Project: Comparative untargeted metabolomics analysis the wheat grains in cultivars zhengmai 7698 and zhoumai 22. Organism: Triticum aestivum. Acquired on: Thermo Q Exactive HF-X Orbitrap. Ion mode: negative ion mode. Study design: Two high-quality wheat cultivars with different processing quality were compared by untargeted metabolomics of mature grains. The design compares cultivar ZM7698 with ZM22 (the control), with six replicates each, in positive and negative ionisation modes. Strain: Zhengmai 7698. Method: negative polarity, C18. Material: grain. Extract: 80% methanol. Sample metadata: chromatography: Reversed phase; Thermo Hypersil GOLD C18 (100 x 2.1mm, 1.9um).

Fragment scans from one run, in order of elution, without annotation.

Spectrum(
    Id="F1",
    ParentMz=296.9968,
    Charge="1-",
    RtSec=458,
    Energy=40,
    peak_list={
    92.928: 411,
    102.957: 289,
    111.115: 210,
    132.982: 448,
    149.010: 593,
    160.978: 999,
    166.925: 179,
    183.014: 307,
    190.993: 176,
    197.030: 224,
    202.910: 162,
    214.102: 181,
    228.968: 207,
    228.992: 547,
    248.998: 386,
    256.988: 867,
    264.987: 420,
    276.995: 931
}
)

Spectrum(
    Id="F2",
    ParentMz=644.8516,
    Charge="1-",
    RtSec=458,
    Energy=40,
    peak_list={
    111.068: 266,
    121.841: 251,
    125.929: 272,
    167.033: 270,
    300.997: 999,
    301.056: 265,
    567.897: 283
}
)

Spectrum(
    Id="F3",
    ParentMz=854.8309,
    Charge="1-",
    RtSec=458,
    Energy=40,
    peak_list={
    193.036: 149,
    300.990: 999,
    319.257: 156,
    521.453: 129,
    707.674: 121,
    710.412: 280
}
)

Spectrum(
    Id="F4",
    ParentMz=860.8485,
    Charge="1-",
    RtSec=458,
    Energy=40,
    peak_list={
    110.961: 98,
    222.176: 88,
    251.738: 104,
    273.275: 101,
    300.987: 999,
    711.126: 206,
    711.267: 225
}
)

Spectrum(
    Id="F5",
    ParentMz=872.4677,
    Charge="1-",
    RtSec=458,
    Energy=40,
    peak_list={
    112.986: 653,
    138.041: 563,
    146.836: 444,
    176.143: 552,
    300.974: 836,
    301.008: 999,
    417.053: 446,
    494.512: 452,
    516.670: 531,
    702.255: 541,
    857.424: 572
}
)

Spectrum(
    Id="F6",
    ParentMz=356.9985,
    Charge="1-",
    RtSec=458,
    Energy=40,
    peak_list={
    66.961: 454,
    112.985: 942,
    174.957: 734,
    266.989: 778,
    268.987: 638,
    276.991: 999,
    288.939: 580,
    288.993: 762,
    296.996: 661,
    300.970: 941,
    301.003: 883,
    316.989: 932,
    336.997: 894
}
)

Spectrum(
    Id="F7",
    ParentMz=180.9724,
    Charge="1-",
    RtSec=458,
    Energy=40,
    peak_list={
    59.013: 29,
    71.013: 26,
    89.023: 26,
    101.023: 34,
    112.985: 999
}
)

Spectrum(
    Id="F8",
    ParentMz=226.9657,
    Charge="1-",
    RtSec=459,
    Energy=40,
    peak_list={
    51.989: 25,
    70.998: 25,
    86.994: 75,
    92.995: 46,
    102.988: 111,
    114.988: 142,
    130.983: 768,
    140.997: 59,
    142.994: 90,
    158.978: 999,
    163.000: 88,
    178.993: 118,
    181.073: 61,
    187.002: 35,
    206.990: 83,
    207.009: 26,
    210.974: 34,
    214.905: 299
}
)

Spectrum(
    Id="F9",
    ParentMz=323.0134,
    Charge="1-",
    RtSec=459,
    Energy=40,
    peak_list={
    159.161: 315,
    178.993: 351,
    187.002: 341,
    214.994: 544,
    216.991: 649,
    219.007: 300,
    235.001: 433,
    255.201: 260,
    262.996: 601,
    282.981: 391,
    283.006: 329,
    300.969: 429,
    301.005: 681,
    302.992: 999
}
)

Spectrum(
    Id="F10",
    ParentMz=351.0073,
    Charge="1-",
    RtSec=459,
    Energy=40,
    peak_list={
    142.031: 347,
    176.009: 376,
    178.994: 386,
    239.205: 465,
    283.196: 809,
    290.990: 740,
    300.979: 999,
    302.991: 457,
    310.995: 591,
    330.991: 687
}
)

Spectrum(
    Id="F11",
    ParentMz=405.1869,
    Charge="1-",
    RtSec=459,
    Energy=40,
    peak_list={
    52.064: 90,
    112.986: 460,
    159.092: 126,
    215.978: 197,
    216.003: 999,
    235.228: 110,
    237.127: 106,
    240.991: 198,
    250.899: 107,
    269.214: 273,
    281.006: 130,
    300.974: 205,
    301.011: 187,
    324.997: 111,
    337.205: 287,
    364.988: 158,
    384.989: 202
}
)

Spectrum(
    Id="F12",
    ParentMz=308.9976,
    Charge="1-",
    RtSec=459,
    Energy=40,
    peak_list={
    96.959: 385,
    104.953: 999,
    110.976: 216,
    112.986: 181,
    146.962: 122,
    172.943: 104,
    174.958: 145,
    204.991: 106,
    214.921: 567,
    214.946: 104,
    240.935: 118,
    240.992: 155,
    265.219: 115,
    268.987: 149,
    288.994: 167,
    300.971: 84,
    301.011: 116,
    308.996: 290
}
)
